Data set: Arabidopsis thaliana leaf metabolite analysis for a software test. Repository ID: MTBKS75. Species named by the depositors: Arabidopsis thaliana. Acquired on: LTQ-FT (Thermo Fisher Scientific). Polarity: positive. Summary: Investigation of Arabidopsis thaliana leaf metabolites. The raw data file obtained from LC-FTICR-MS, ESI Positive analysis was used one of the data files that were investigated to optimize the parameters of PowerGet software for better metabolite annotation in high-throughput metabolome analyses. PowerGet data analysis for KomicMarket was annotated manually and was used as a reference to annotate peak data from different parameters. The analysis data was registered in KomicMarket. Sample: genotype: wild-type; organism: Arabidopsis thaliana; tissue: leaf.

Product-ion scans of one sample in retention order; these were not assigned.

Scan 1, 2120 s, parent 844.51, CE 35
348.76,207
365.10,187
424.29,222
505.19,999
533.28,465
552.23,163
553.38,582
554.00,267
576.58,248
581.39,165
644.26,242
659.32,164
686.60,158
695.25,172
728.27,191
763.27,217
776.39,222
801.21,182
808.35,156
821.48,173
825.86,374
826.49,386

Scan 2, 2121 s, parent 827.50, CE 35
397.20,158
414.41,119
505.41,122
535.31,141
563.34,254
643.32,141
651.09,295
652.10,838
653.19,395
680.16,190
682.38,284
688.99,146
696.23,495
697.16,192
712.23,119
739.38,128
752.90,912
764.36,253
781.39,149
786.82,151
795.03,999
809.29,235

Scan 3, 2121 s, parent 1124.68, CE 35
994.71,51
995.60,58
1038.60,49
1065.57,449
1066.57,999
1105.61,105
1106.62,249

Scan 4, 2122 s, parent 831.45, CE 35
505.21,999
533.39,44
567.27,559
669.33,42
761.43,63

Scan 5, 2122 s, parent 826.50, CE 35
552.31,193
664.85,198
672.19,132
672.89,136
674.32,170
681.06,213
681.86,223
694.40,154
695.80,933
745.16,136
751.91,526
752.66,999
759.35,148
760.05,150
762.67,126
763.46,874
772.95,127
780.50,175
794.43,252
803.95,340
807.83,269
808.52,372

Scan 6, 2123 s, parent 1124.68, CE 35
994.58,50
995.57,67
1038.65,45
1065.62,586
1066.62,999
1105.58,137
1106.58,271

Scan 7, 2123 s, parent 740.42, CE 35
209.31,116
309.34,242
383.63,121
433.50,128
471.32,135
528.09,159
538.35,181
543.04,511
543.66,432
560.35,261
561.24,198
592.49,183
598.46,519
618.76,302
624.56,192
627.32,654
628.43,796
654.25,183
694.15,178
704.54,270
705.26,787
722.67,999

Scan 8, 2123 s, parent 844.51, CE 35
394.27,106
479.92,247
489.13,138
505.34,769
533.21,271
553.47,999
581.17,378
616.35,256
623.36,113
638.33,124
663.93,163
667.57,218
696.83,183
732.40,180
763.19,133
776.44,171
781.24,261
783.58,105
802.20,120
820.98,241
825.61,264
826.43,284

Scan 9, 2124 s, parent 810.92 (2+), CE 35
665.74,143
666.46,123
679.95,950
680.90,70
722.57,226
727.49,48
728.27,44
736.29,999
736.96,757
780.27,41
788.04,282
793.16,127
794.06,45
801.62,48
994.44,52
1065.43,143
1066.43,53
1164.51,252
1165.51,128
1221.61,137
1222.55,67

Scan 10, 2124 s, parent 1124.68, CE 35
995.53,67
1065.60,226
1066.59,999
1105.73,57
1106.65,248

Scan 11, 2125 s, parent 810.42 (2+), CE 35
666.08,162
680.03,576
722.61,147
727.65,44
736.52,999
737.37,84
788.09,172
792.79,47
793.50,83
994.42,48
1065.40,78
1164.48,179
1165.46,104
1221.57,48
1222.48,41

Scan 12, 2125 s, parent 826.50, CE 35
555.07,211
652.35,207
653.41,193
654.16,164
665.05,129
681.67,266
695.62,395
711.46,110
738.45,268
743.43,160
744.74,287
746.44,150
752.20,999
758.97,117
763.32,616
790.76,121
794.50,263
796.03,118
803.31,176
804.03,209
808.31,450
809.41,341

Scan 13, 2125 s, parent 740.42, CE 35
309.31,223
501.46,255
530.15,184
543.28,396
561.20,304
597.02,211
597.69,234
598.47,184
599.46,516
612.58,306
626.47,505
627.24,303
628.59,768
650.23,273
652.46,254
687.30,226
704.94,999
705.59,576
721.93,519
722.77,335
723.67,183
729.45,381

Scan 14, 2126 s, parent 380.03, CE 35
310.04,54
311.11,191
311.96,999

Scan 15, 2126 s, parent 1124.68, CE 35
994.55,41
995.56,69
1065.65,481
1066.61,999
1105.57,109
1106.58,260

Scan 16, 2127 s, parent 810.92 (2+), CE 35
665.96,200
679.97,873
680.86,100
722.57,315
723.53,55
727.58,61
736.23,999
736.98,908
788.09,371
793.12,156
801.62,68
994.40,70
995.43,42
1065.31,128
1066.49,53
1164.57,340
1165.56,144
1166.56,41
1221.56,161
1222.56,79

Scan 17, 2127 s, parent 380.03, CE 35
309.99,40
311.26,227
312.01,999

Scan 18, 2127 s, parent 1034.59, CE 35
419.29,85
519.87,222
565.27,91
616.58,107
625.65,75
627.23,786
655.21,162
695.36,214
710.35,178
711.18,191
727.45,104
743.31,368
803.11,105
811.37,415
830.24,77
860.43,83
872.48,207
873.45,999
883.34,81
919.50,165
975.50,103
1016.64,132

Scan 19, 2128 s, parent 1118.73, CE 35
373.34,173
422.32,267
650.39,448
695.45,379
696.15,195
727.28,312
777.49,562
806.95,270
809.46,614
846.47,599
956.20,999
959.94,320
960.61,589
962.52,346
971.74,253
997.50,189
1002.39,347
1033.57,353
1035.13,202
1043.15,224
1091.94,223
1100.40,426

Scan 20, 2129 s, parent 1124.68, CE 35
994.60,49
995.55,60
1065.64,503
1066.60,999
1105.63,111
1106.61,256

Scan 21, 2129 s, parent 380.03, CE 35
311.84,999

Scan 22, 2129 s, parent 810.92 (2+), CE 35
308.21,48
666.08,195
680.00,839
680.92,85
722.74,201
727.37,43
728.34,51
736.34,999
736.98,680
788.05,270
788.78,41
792.65,45
793.34,87
794.06,54
801.67,66
994.36,53
1065.52,116
1066.45,50
1164.46,290
1165.59,163
1221.56,138
1222.62,70

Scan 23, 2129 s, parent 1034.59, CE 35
465.38,265
526.91,131
533.29,80
627.19,410
682.63,110
695.19,141
696.14,70
710.18,70
711.35,175
727.31,100
739.36,62
743.25,188
811.44,819
833.31,58
873.49,999
919.50,98
947.32,67
951.83,223
965.45,83
975.66,117
1015.91,104
1016.75,64

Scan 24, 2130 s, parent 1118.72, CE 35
526.80,214
621.42,143
666.52,152
695.09,225
729.56,361
732.19,192
760.55,259
808.46,999
811.73,155
827.32,240
874.33,215
880.48,160
906.35,359
938.06,338
941.72,384
955.70,611
977.87,192
987.58,350
1003.52,778
1020.52,514
1055.37,245
1058.54,305

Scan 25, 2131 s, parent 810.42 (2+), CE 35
308.17,55
666.09,277
680.05,781
680.88,63
722.38,105
723.03,91
727.92,105
736.28,999
736.96,857
788.05,332
793.22,143
801.55,43
994.44,90
1065.44,117
1066.55,64
1164.49,265
1165.56,181
1221.57,77
1222.56,65

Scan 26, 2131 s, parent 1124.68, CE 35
995.53,71
1038.65,44
1065.78,222
1066.57,999
1106.49,293

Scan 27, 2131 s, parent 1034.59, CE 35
303.23,51
523.29,94
535.44,58
593.40,62
627.37,429
629.56,63
637.28,60
645.04,71
649.09,51
655.49,100
658.41,80
695.22,370
743.18,114
811.35,411
842.12,62
872.50,65
873.51,999
951.37,243
979.62,97
991.65,55
1016.25,172
1017.70,53

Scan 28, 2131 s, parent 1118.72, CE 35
538.33,182
592.57,285
610.40,156
631.19,183
661.32,223
745.44,189
824.53,173
869.44,323
880.69,145
910.43,165
914.32,272
915.51,131
938.29,190
946.12,261
956.56,694
957.47,242
970.44,129
972.17,175
1008.50,217
1020.37,999
1077.37,261
1100.70,588

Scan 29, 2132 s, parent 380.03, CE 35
311.91,999

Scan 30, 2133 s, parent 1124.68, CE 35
995.66,75
1038.63,43
1065.73,234
1066.60,999
1106.64,286

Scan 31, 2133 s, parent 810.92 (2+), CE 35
665.71,60
666.42,66
680.01,480
680.89,47
722.57,137
736.59,999
788.08,170
793.27,60
994.39,44
1065.44,70
1164.48,155
1165.58,77
1221.54,52
1222.53,46

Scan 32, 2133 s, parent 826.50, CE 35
464.27,216
471.05,213
498.88,151
625.22,145
629.22,259
664.62,211
665.40,819
681.88,347
695.35,231
696.09,563
711.34,420
738.62,289
743.69,402
752.43,989
763.20,609
785.89,168
791.28,168
795.01,179
803.90,246
807.55,237
808.40,999
809.35,269

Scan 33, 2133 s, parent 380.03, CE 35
311.17,171
311.97,999

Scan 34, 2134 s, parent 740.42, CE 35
369.18,167
415.17,159
461.14,190
473.77,175
503.36,217
543.30,353
552.49,208
560.51,188
561.24,358
597.59,115
598.47,467
609.45,246
627.67,599
628.56,635
636.52,112
654.29,128
687.14,301
693.99,101
704.88,999
707.51,120
722.69,622
723.41,182

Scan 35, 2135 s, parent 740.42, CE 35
249.31,315
300.13,189
348.52,150
353.38,163
384.23,193
445.22,164
540.19,190
543.24,271
598.48,631
611.27,184
627.71,881
628.55,999
641.52,201
653.87,141
654.49,436
687.32,280
704.08,333
705.09,452
718.42,213
719.13,247
722.12,944
723.01,470

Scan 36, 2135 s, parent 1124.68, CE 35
995.53,68
1065.72,295
1066.59,999
1105.82,64
1106.65,253

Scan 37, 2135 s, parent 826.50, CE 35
499.09,142
505.33,279
609.68,200
627.78,235
649.23,312
665.25,928
688.30,238
695.82,999
697.21,203
711.32,339
738.61,150
745.16,262
752.08,546
752.81,232
763.32,684
777.22,155
780.32,139
791.19,239
794.66,405
797.40,152
808.43,643
809.33,208

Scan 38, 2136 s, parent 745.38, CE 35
481.17,425
505.19,999
677.23,46

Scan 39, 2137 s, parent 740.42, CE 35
236.23,170
309.37,200
339.17,159
407.27,179
484.42,174
543.35,446
559.49,175
561.29,333
598.48,946
599.35,181
612.23,345
627.48,837
628.43,999
642.43,175
652.85,173
653.54,318
654.36,377
687.30,196
704.91,345
721.59,608
722.39,429
723.25,199

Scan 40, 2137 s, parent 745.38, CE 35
481.14,448
505.22,999
677.34,41

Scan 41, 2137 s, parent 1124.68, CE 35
995.56,75
1065.57,468
1066.59,999
1105.65,104
1106.63,242

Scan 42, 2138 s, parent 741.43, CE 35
299.27,99
332.24,94
379.12,98
396.45,212
431.48,199
495.24,103
501.27,99
513.53,108
523.21,247
529.38,234
544.32,189
567.57,138
579.22,165
580.26,126
611.63,242
621.70,117
629.43,999
639.49,117
705.20,108
706.40,93
723.49,370
727.41,104

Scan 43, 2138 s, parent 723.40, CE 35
318.09,216
412.17,349
413.36,298
457.27,266
469.57,226
497.45,239
499.48,206
513.29,448
514.39,623
524.22,374
525.30,999
537.82,214
543.45,848
549.18,189
551.39,606
561.24,490
609.50,236
610.87,687
611.61,274
664.50,389
691.24,284
705.34,577

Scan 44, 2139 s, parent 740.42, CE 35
309.36,222
413.28,122
421.28,220
430.29,120
528.34,131
534.14,127
543.32,582
561.01,508
592.31,249
598.33,415
626.36,202
627.41,795
628.44,412
649.55,131
653.31,364
654.25,242
687.17,236
694.27,399
704.91,999
705.52,346
721.75,630
722.76,408

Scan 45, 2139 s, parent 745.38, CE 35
481.24,437
505.20,999
677.25,94

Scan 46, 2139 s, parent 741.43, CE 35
305.27,78
321.12,66
461.37,70
523.05,102
532.87,88
541.39,143
545.63,80
553.39,77
564.36,75
579.28,166
581.49,129
583.44,71
595.81,138
602.47,87
629.39,999
640.60,65
651.15,64
652.09,80
655.46,80
667.10,109
723.29,149
724.20,85

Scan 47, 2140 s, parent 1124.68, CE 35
994.56,40
995.56,66
1065.60,518
1066.62,999
1105.64,124
1106.59,257

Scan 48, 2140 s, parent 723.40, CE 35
303.16,416
405.36,225
413.25,253
423.30,218
430.44,197
469.58,224
492.97,273
496.80,242
523.41,181
524.29,343
525.33,793
534.37,180
543.25,999
550.14,204
551.30,364
561.38,832
579.71,247
603.30,234
611.52,192
662.88,588
704.59,292
705.24,394

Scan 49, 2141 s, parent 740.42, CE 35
412.85,145
475.04,243
492.32,160
519.38,205
542.26,163
543.28,777
560.68,332
561.44,192
580.26,141
585.19,134
598.41,618
627.40,573
628.49,694
653.45,215
654.35,539
684.50,254
687.15,154
694.13,273
705.14,860
721.50,171
722.51,999
723.44,247

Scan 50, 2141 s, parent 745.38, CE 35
481.18,444
505.27,999
677.30,189

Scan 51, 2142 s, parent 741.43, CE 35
301.37,71
309.25,64
367.54,126
399.27,67
429.16,165
471.19,91
477.20,59
481.03,71
501.12,62
528.97,145
531.34,87
544.43,121
592.34,58
597.46,89
629.51,999
630.41,117
641.30,221
660.04,70
681.83,87
706.20,60
709.31,96
723.49,277

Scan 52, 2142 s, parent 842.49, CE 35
293.32,364
309.94,388
331.11,579
427.91,326
455.23,479
471.06,515
480.63,307
511.73,403
539.15,365
551.46,322
560.73,694
569.27,843
570.45,339
615.57,340
616.41,422
662.57,572
686.36,423
724.33,685
749.84,748
777.53,471
818.71,359
824.27,999

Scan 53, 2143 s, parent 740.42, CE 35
254.40,148
309.40,344
382.43,145
385.69,144
448.46,243
475.47,232
543.39,310
559.72,199
598.20,421
610.09,327
612.48,150
627.43,708
628.45,723
636.30,193
653.17,232
654.28,999
694.19,206
704.50,215
705.46,550
714.97,154
722.46,731
723.43,200

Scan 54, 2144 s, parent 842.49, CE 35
238.86,438
343.33,519
351.64,392
362.68,386
462.79,422
477.66,678
505.40,999
518.89,518
551.70,440
558.69,827
565.24,588
602.62,546
645.15,561
663.01,595
703.65,544
759.99,649
760.69,596
764.40,727
806.50,611
823.30,959
824.37,896
833.41,610

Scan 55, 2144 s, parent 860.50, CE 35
497.39,41
533.23,999
567.17,114
568.68,87
569.30,503
791.36,54
815.03,45

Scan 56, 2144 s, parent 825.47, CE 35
405.14,513
482.97,387
515.22,513
539.24,378
553.91,916
609.40,283
662.95,262
679.31,291
693.18,454
694.49,276
699.82,291
727.34,338
739.00,309
744.78,304
750.73,539
751.53,279
762.23,863
765.14,511
803.08,303
806.79,409
807.45,999
808.38,417

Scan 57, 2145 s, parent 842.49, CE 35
466.27,150
475.19,159
501.77,122
505.05,120
574.16,179
588.00,123
591.69,264
610.94,117
641.45,154
643.57,143
645.30,269
679.98,119
686.24,390
744.36,135
750.31,140
759.50,158
766.16,173
787.21,171
806.32,252
824.13,999
825.45,243
829.42,195

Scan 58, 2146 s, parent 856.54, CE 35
363.69,49
443.34,52
505.15,81
514.25,63
573.34,225
589.60,51
611.27,103
614.38,82
630.26,65
657.31,357
680.31,55
696.05,47
698.47,144
740.27,90
752.16,63
768.57,64
770.70,98
795.69,49
820.29,47
821.29,160
822.38,999
838.19,439

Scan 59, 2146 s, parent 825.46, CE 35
439.22,482
553.31,653
565.12,582
593.46,699
635.32,664
663.21,550
680.89,589
693.53,795
694.64,747
695.38,532
709.43,553
725.28,561
735.50,437
743.55,699
751.43,948
761.77,599
762.44,926
779.35,570
783.03,408
793.34,530
802.10,421
807.43,999

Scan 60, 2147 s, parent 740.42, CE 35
243.55,93
250.27,102
330.82,140
408.61,140
435.11,107
459.28,235
475.36,124
501.41,113
515.49,213
519.30,147
532.51,106
541.13,148
543.23,219
549.03,117
598.52,153
624.28,146
627.49,123
628.50,275
654.33,136
682.27,96
684.23,102
722.39,999
